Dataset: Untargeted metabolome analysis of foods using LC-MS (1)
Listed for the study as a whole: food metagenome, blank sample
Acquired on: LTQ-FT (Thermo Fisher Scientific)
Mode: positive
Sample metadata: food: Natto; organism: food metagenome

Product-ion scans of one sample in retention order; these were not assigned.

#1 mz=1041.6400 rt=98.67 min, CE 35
{"mz_values": [451.2832, 554.6038, 583.3496, 601.4455, 685.6482, 703.5522, 704.5590, 795.3804, 811.4912, 882.4438, 892.7837, 910.4930, 928.5295, 1023.6062],
 "intensity_values": [124, 89, 102, 92, 99, 700, 791, 89, 99, 126, 155, 224, 172, 999]}

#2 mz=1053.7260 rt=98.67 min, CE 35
{"mz_values": [481.3333, 500.4638, 577.5675, 595.4491, 685.2629, 686.2972, 694.4731, 701.7184, 703.5985, 903.4849, 922.4366, 940.5695, 1017.8076, 1035.6667],
 "intensity_values": [107, 244, 123, 108, 212, 107, 221, 109, 135, 171, 106, 164, 130, 999]}

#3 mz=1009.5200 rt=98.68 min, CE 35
{"mz_values": [441.3137, 455.2065, 536.2960, 554.3548, 568.3002, 649.4634, 667.4038, 685.4354, 764.3963, 780.4174, 849.6277, 877.4535, 895.4192, 990.5686],
 "intensity_values": [66, 43, 42, 73, 94, 54, 195, 999, 50, 61, 82, 156, 176, 463]}

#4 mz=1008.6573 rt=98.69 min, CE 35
{"mz_values": [441.3078, 554.2661, 568.3231, 667.4314, 685.4247, 686.4310, 849.4133, 850.3595, 877.5033, 878.5129, 895.7499, 896.5969, 990.5857, 991.5974],
 "intensity_values": [135, 117, 146, 203, 999, 502, 124, 114, 118, 149, 132, 142, 360, 461]}

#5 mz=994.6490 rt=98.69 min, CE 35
{"mz_values": [526.3559, 554.3066, 582.1991, 635.2320, 653.3246, 657.4469, 671.4528, 685.5130, 695.3945, 766.4055, 835.4912, 863.4589, 881.3933, 976.4905],
 "intensity_values": [199, 216, 252, 175, 217, 952, 503, 311, 200, 226, 389, 627, 474, 999]}

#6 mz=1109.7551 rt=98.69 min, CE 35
{"mz_values": [441.4907, 467.7741, 483.2481, 596.1986, 905.3785, 924.8860, 1045.5468],
 "intensity_values": [344, 609, 179, 281, 848, 999, 301]}

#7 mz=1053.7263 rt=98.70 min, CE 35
{"mz_values": [442.1516, 552.5786, 576.1785, 595.0966, 595.7769, 694.4686, 702.4429, 791.2925, 878.9377, 893.5776, 922.8124, 935.2539, 1000.1840, 1035.6805],
 "intensity_values": [177, 92, 160, 201, 149, 123, 99, 150, 84, 101, 83, 103, 197, 999]}

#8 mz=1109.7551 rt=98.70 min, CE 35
{"mz_values": [483.5599, 570.6232, 596.9769, 696.4882, 740.4222, 793.4277, 912.2043],
 "intensity_values": [143, 402, 194, 999, 278, 317, 910]}

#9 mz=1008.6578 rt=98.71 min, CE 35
{"mz_values": [441.3599, 550.2505, 554.3505, 568.3385, 667.3757, 685.4489, 686.5065, 780.5466, 849.5128, 877.4938, 878.5955, 895.4293, 990.5347, 991.5979],
 "intensity_values": [99, 74, 85, 117, 205, 999, 222, 78, 102, 204, 85, 188, 449, 170]}

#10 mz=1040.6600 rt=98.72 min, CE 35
{"mz_values": [469.3797, 572.3202, 582.2747, 681.2222, 685.3508, 703.4590, 796.3521, 863.4597, 881.3674, 891.4961, 909.1862, 927.3967, 1004.7881, 1022.6504],
 "intensity_values": [63, 66, 100, 92, 112, 999, 101, 70, 86, 114, 97, 148, 71, 465]}

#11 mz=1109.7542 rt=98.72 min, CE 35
{"mz_values": [304.1456, 414.2909, 442.3420, 569.4257, 596.2518, 653.3798, 682.3832, 695.9035, 739.6586, 774.4249, 881.4298, 924.0061, 1036.7355, 1091.3965],
 "intensity_values": [380, 999, 642, 558, 947, 339, 366, 224, 686, 372, 871, 264, 425, 431]}

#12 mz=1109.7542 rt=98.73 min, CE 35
{"mz_values": [371.2879, 483.0923, 484.1108, 597.3903, 651.5445, 686.7667, 696.6790, 708.0240, 740.6879, 774.3217, 858.9745, 924.4041, 978.7191, 1091.4045],
 "intensity_values": [174, 292, 83, 206, 183, 95, 999, 146, 465, 143, 130, 117, 129, 113]}

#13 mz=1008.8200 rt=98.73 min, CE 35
{"mz_values": [441.3758, 455.1779, 536.3029, 554.4130, 568.3506, 649.4033, 667.4019, 685.4290, 764.3551, 780.4517, 849.4874, 877.4996, 895.4519, 990.6501],
 "intensity_values": [98, 56, 61, 57, 102, 69, 184, 999, 62, 90, 92, 197, 163, 487]}

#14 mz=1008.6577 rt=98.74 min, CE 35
{"mz_values": [441.3301, 455.1350, 554.3638, 568.3059, 649.3655, 667.4044, 685.4314, 686.5155, 780.5312, 849.5850, 877.5233, 895.5029, 990.6246, 991.6128],
 "intensity_values": [93, 62, 75, 173, 74, 208, 999, 199, 105, 119, 171, 166, 463, 150]}

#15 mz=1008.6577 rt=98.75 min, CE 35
{"mz_values": [568.2849, 569.2688, 667.3840, 668.3969, 685.4296, 686.4728, 687.4714, 850.4757, 878.5536, 879.5724, 896.5842, 897.5918, 991.5670, 992.6675],
 "intensity_values": [142, 172, 124, 214, 462, 999, 413, 116, 165, 220, 129, 164, 466, 462]}

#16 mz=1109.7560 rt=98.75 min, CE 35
{"mz_values": [357.3818, 396.0741, 584.1448, 596.4927, 682.3258, 695.6056, 696.6973, 740.7194, 828.8140, 924.6455, 960.8303, 1046.1849, 1090.1226, 1091.8403],
 "intensity_values": [795, 366, 653, 205, 999, 334, 730, 277, 221, 673, 318, 189, 252, 997]}

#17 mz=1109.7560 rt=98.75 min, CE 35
{"mz_values": [370.0697, 424.3980, 442.4558, 520.2972, 695.2751, 740.2492, 900.4355, 924.8540, 959.9315, 1038.7329, 1092.6851],
 "intensity_values": [155, 356, 968, 96, 719, 498, 698, 154, 411, 999, 623]}

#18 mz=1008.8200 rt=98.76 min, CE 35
{"mz_values": [441.3295, 455.1757, 550.3004, 554.3689, 568.3569, 649.4026, 667.5121, 685.5073, 764.4414, 780.5508, 849.4492, 877.5641, 895.4906, 990.5630],
 "intensity_values": [65, 48, 43, 76, 95, 65, 209, 999, 58, 84, 146, 157, 200, 506]}

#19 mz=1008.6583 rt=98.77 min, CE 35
{"mz_values": [569.3518, 667.4021, 668.3824, 669.5046, 685.4977, 686.4577, 687.5745, 851.4248, 878.5513, 879.5881, 896.7452, 897.5934, 991.6315, 992.6162],
 "intensity_values": [157, 114, 185, 155, 367, 999, 688, 159, 204, 243, 142, 187, 414, 686]}

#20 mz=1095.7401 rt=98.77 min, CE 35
{"mz_values": [427.3940, 495.5055, 524.4640, 581.6342, 586.7009, 618.6547, 664.6121, 681.1952, 720.0867, 743.6339, 794.6523, 910.6239, 946.5107, 1077.7810],
 "intensity_values": [218, 147, 307, 350, 999, 730, 215, 193, 202, 609, 446, 435, 227, 498]}

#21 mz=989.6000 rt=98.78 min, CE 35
{"mz_values": [301.2421, 328.8961, 354.2448, 585.3749, 630.5582],
 "intensity_values": [596, 999, 645, 377, 161]}

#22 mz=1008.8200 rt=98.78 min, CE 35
{"mz_values": [441.3997, 455.2058, 536.4028, 554.3702, 568.1832, 649.4395, 667.3700, 685.4982, 764.4253, 780.4454, 849.5463, 877.5443, 895.4575, 990.6361],
 "intensity_values": [79, 52, 51, 78, 95, 58, 154, 999, 57, 83, 103, 135, 162, 477]}

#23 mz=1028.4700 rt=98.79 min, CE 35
{"mz_values": [470.4879, 513.1684, 559.4778, 654.3541, 689.4454, 690.5080, 780.7531, 868.5505, 878.9934, 928.2926, 982.8401, 994.2107, 1009.4918, 1010.4604],
 "intensity_values": [268, 196, 305, 361, 559, 999, 195, 277, 283, 349, 233, 263, 948, 274]}

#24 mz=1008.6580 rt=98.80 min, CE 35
{"mz_values": [569.3662, 668.4422, 685.4667, 686.4421, 687.4691, 850.4498, 851.5070, 878.4415, 879.4688, 895.9191, 896.6084, 897.5740, 991.5667, 992.6278],
 "intensity_values": [215, 217, 548, 999, 346, 173, 138, 265, 180, 155, 216, 144, 547, 520]}

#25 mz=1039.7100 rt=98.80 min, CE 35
{"mz_values": [397.0169, 640.5554, 665.4803, 685.6495, 688.4655, 752.3958, 794.7115, 811.4346, 887.3682, 889.6974, 906.1437, 926.7740, 1020.7021, 1021.7471],
 "intensity_values": [121, 120, 283, 341, 368, 212, 233, 189, 308, 308, 222, 570, 166, 999]}

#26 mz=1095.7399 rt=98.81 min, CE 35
{"mz_values": [328.3936, 468.9651, 513.3429, 523.7274, 582.4161, 583.2925, 653.4575, 665.5429, 681.3091, 786.4594, 982.5247, 1059.6960, 1076.8029, 1078.0825],
 "intensity_values": [236, 999, 130, 166, 104, 794, 101, 250, 497, 153, 127, 312, 183, 613]}

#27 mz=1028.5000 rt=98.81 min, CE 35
{"mz_values": [346.1916, 463.1091, 473.2435, 584.6989, 653.3372, 689.6032, 690.5889, 730.0719, 753.7911, 797.7740, 799.5090, 933.5743, 993.3051, 1010.6049],
 "intensity_values": [115, 189, 272, 115, 254, 999, 743, 117, 105, 207, 393, 487, 179, 925]}

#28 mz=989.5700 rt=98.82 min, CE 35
{"mz_values": [699.4106, 758.3776, 831.3347, 870.4049, 894.3190, 910.7635, 918.8475],
 "intensity_values": [386, 752, 672, 145, 274, 999, 385]}

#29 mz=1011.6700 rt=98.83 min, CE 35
{"mz_values": [569.2372, 570.3513, 669.1080, 685.4816, 686.4696, 687.5047, 688.5268, 852.4167, 879.5372, 880.5494, 896.5139, 898.5575, 992.9167, 993.6179],
 "intensity_values": [239, 146, 346, 184, 562, 999, 638, 167, 161, 351, 181, 347, 317, 969]}

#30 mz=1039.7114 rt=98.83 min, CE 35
{"mz_values": [470.0668, 550.1310, 585.1310, 661.8260, 670.4875, 678.7391, 680.0433, 686.4329, 688.7058, 845.4924, 908.3882, 926.4999, 993.4580, 1021.3350],
 "intensity_values": [249, 251, 359, 295, 246, 340, 373, 392, 429, 378, 779, 335, 229, 999]}

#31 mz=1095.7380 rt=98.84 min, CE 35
{"mz_values": [372.6594, 451.0418, 582.1453, 585.3446, 591.0293, 725.5102, 797.0792, 1076.3485, 1077.8215],
 "intensity_values": [801, 408, 533, 491, 463, 471, 999, 491, 411]}

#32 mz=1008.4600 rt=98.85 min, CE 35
{"mz_values": [441.3513, 455.1575, 536.3096, 550.2816, 554.4353, 568.3753, 649.3972, 667.3710, 685.4535, 780.4432, 849.4349, 877.4310, 895.5450, 990.5492],
 "intensity_values": [126, 114, 61, 65, 110, 185, 71, 218, 999, 147, 170, 288, 223, 534]}

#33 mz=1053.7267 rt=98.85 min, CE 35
{"mz_values": [500.8541, 589.2814, 616.4006, 677.4005, 882.2833, 978.6162, 1036.8103],
 "intensity_values": [128, 354, 529, 999, 242, 350, 390]}

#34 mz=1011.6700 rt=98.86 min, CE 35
{"mz_values": [568.4244, 569.3802, 570.3568, 668.3716, 669.5364, 685.4385, 686.4627, 687.4577, 688.4861, 879.4700, 880.5100, 897.5964, 992.6162, 993.6307],
 "intensity_values": [171, 220, 248, 176, 248, 216, 735, 999, 353, 277, 178, 229, 502, 680]}

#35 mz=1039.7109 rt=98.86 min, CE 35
{"mz_values": [442.3694, 597.3776, 621.6547, 668.8704, 679.2915, 680.4109, 686.6366, 687.3499, 694.6249, 795.8430, 894.6945, 924.5449, 925.8347, 1021.6714],
 "intensity_values": [210, 212, 87, 60, 88, 58, 178, 242, 88, 61, 60, 59, 262, 999]}

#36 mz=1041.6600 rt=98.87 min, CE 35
{"mz_values": [441.4780, 554.3120, 583.2223, 588.3878, 686.6019, 703.3759, 704.3359, 892.5146, 909.5216, 910.3701, 928.2159, 1005.6228, 1022.4631, 1023.6439],
 "intensity_values": [79, 128, 80, 85, 80, 683, 999, 293, 79, 228, 150, 85, 86, 737]}

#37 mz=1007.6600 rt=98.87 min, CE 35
{"mz_values": [752.6175],
 "intensity_values": [999]}

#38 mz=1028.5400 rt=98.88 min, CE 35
{"mz_values": [447.9085, 556.7689, 570.3038, 602.4340, 619.2263, 682.5328, 685.6681, 690.5109, 691.3591, 815.5138, 897.9257, 913.7817, 1009.7428, 1010.6826],
 "intensity_values": [199, 156, 215, 291, 198, 166, 352, 224, 228, 201, 168, 421, 999, 508]}

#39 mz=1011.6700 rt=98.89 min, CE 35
{"mz_values": [570.3254, 668.4633, 669.4539, 685.5397, 686.4644, 687.4071, 688.4551, 783.5275, 879.5383, 880.5349, 897.5879, 898.6493, 992.5098, 993.5425],
 "intensity_values": [140, 122, 150, 174, 384, 688, 563, 122, 158, 217, 126, 205, 127, 999]}

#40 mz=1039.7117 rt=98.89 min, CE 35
{"mz_values": [470.4803, 472.9042, 583.3847, 681.9078, 703.3843, 704.3788, 779.6611, 793.7699, 795.4502, 864.3267, 882.6119, 892.5524, 928.4525, 1023.6689],
 "intensity_values": [210, 159, 118, 135, 699, 999, 199, 111, 116, 115, 103, 199, 258, 576]}

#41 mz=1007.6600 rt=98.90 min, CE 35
{"mz_values": [783.0825],
 "intensity_values": [999]}

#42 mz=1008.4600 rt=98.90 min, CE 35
{"mz_values": [441.3209, 455.3398, 550.3714, 554.3942, 568.3454, 649.2314, 667.5096, 685.4829, 764.4201, 780.3619, 849.4867, 877.4556, 895.5399, 990.5398],
 "intensity_values": [120, 89, 84, 117, 178, 67, 224, 999, 86, 122, 165, 298, 205, 591]}

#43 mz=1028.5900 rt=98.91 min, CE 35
{"mz_values": [568.5173, 570.2167, 587.5630, 672.4127, 681.0696, 691.5125, 694.8798, 700.5865, 704.4100, 736.7573, 751.3231, 798.7778, 1008.5774, 1010.8185],
 "intensity_values": [525, 556, 999, 496, 950, 524, 471, 748, 459, 509, 414, 997, 527, 799]}

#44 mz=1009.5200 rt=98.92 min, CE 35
{"mz_values": [441.3664, 455.2460, 554.2880, 568.3295, 649.3942, 667.4246, 685.4468, 686.4604, 764.3563, 780.4476, 849.3806, 877.4596, 895.4827, 990.5997],
 "intensity_values": [79, 50, 54, 103, 62, 180, 999, 47, 49, 58, 125, 203, 188, 499]}

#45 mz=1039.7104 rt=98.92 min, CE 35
{"mz_values": [555.5275, 583.1155, 588.7973, 601.1011, 685.7570, 686.5455, 703.3298, 704.4037, 779.3058, 795.2412, 892.3857, 910.3519, 928.5387, 1023.4124],
 "intensity_values": [124, 116, 130, 121, 130, 177, 439, 999, 123, 220, 365, 439, 327, 821]}

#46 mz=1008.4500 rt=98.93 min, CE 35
{"mz_values": [441.2324, 455.1390, 554.3365, 568.3086, 649.3245, 667.4968, 685.4564, 764.3149, 780.6716, 849.4142, 859.3870, 877.5481, 895.5425, 990.5543],
 "intensity_values": [100, 76, 90, 210, 89, 266, 999, 65, 93, 161, 64, 249, 232, 528]}

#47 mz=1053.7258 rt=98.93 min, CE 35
{"mz_values": [556.4907, 594.4952, 658.5958, 686.6322, 687.7964, 693.1752, 703.4260, 808.8302, 810.1960, 825.4355, 920.7225, 921.8330, 938.1039, 1036.5032],
 "intensity_values": [223, 331, 227, 170, 305, 211, 237, 247, 249, 497, 310, 214, 198, 999]}

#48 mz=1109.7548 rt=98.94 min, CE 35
{"mz_values": [442.4804, 443.4378, 594.3196, 669.4764, 844.4818, 961.7631, 1074.8528, 1093.6545],
 "intensity_values": [275, 202, 138, 290, 405, 461, 241, 999]}

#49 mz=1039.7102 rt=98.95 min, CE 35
{"mz_values": [441.3868, 459.3022, 600.0890, 681.6410, 685.4227, 703.4674, 863.5287, 891.4559, 907.5616, 909.5311, 927.5854, 1004.5684, 1012.6732, 1022.5131],
 "intensity_values": [81, 113, 97, 99, 115, 999, 176, 141, 170, 176, 254, 75, 84, 845]}

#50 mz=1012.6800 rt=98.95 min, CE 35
{"mz_values": [568.9631, 570.3513, 572.4647, 670.5420, 686.4548, 687.5011, 688.5013, 689.5471, 880.2513, 881.7744, 899.6317, 984.7097, 994.1620, 994.7677],
 "intensity_values": [286, 340, 229, 276, 478, 769, 999, 492, 388, 298, 236, 207, 379, 926]}

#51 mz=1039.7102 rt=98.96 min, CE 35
{"mz_values": [437.0402, 452.4941, 555.5896, 583.4828, 682.4266, 703.2921, 704.3768, 794.4567, 797.0687, 827.6227, 881.2968, 928.6412, 1013.5713, 1023.5844],
 "intensity_values": [134, 139, 181, 263, 155, 843, 999, 135, 175, 328, 154, 197, 178, 883]}

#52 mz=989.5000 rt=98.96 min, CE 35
{"mz_values": [472.9502, 736.7127],
 "intensity_values": [650, 999]}

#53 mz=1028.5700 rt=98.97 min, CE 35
{"mz_values": [564.2211, 576.0607, 682.8972, 690.3591, 701.5065, 769.0365, 784.5093, 899.8010, 1000.9362, 1009.7363, 1010.7458],
 "intensity_values": [335, 221, 250, 187, 337, 103, 233, 107, 502, 254, 999]}

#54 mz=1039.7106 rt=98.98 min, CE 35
{"mz_values": [326.2722, 552.3063, 554.2264, 582.3517, 681.2681, 703.3931, 796.3929, 863.6128, 891.5563, 909.5348, 927.5569, 1012.7485, 1022.5006, 1023.3374],
 "intensity_values": [67, 129, 114, 101, 66, 999, 113, 115, 99, 293, 251, 105, 681, 63]}

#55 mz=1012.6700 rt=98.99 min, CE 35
{"mz_values": [570.4606, 669.4297, 685.5356, 687.4451, 688.5585, 689.4893, 782.4691, 852.4126, 853.3428, 880.6062, 881.5890, 897.8943, 899.1405, 994.5170],
 "intensity_values": [154, 143, 196, 443, 755, 353, 145, 128, 259, 128, 178, 239, 177, 999]}

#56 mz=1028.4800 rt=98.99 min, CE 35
{"mz_values": [442.1149, 488.2220, 555.1606, 690.1906, 798.4971, 868.1289, 871.6664, 992.2805, 999.5776, 1009.9519],
 "intensity_values": [268, 93, 161, 999, 520, 158, 186, 111, 207, 111]}

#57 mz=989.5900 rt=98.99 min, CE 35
{"mz_values": [603.4722],
 "intensity_values": [999]}

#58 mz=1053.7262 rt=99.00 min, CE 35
{"mz_values": [328.9748, 687.4094, 698.3647, 703.6470, 711.2562, 712.6809, 827.6919, 842.1317, 894.7257, 1019.0713, 1026.8828, 1035.4423, 1036.7863, 1037.5973],
 "intensity_values": [285, 388, 209, 394, 266, 167, 328, 287, 266, 157, 263, 220, 999, 191]}

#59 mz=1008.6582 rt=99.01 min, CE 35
{"mz_values": [441.2657, 455.2494, 536.3774, 554.4102, 568.3436, 649.5072, 667.4744, 685.4094, 764.3883, 780.5353, 849.3845, 877.5385, 895.4929, 990.5962],
 "intensity_values": [80, 53, 55, 66, 114, 78, 189, 999, 48, 83, 143, 195, 185, 488]}

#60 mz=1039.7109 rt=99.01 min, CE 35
{"mz_values": [489.4653, 572.4447, 582.3878, 703.3629, 794.4652, 796.4082, 812.3676, 863.8315, 873.7087, 897.5425, 909.5409, 911.6711, 927.4753, 1022.8689],
 "intensity_values": [138, 459, 133, 999, 368, 132, 495, 171, 211, 138, 428, 154, 174, 353]}
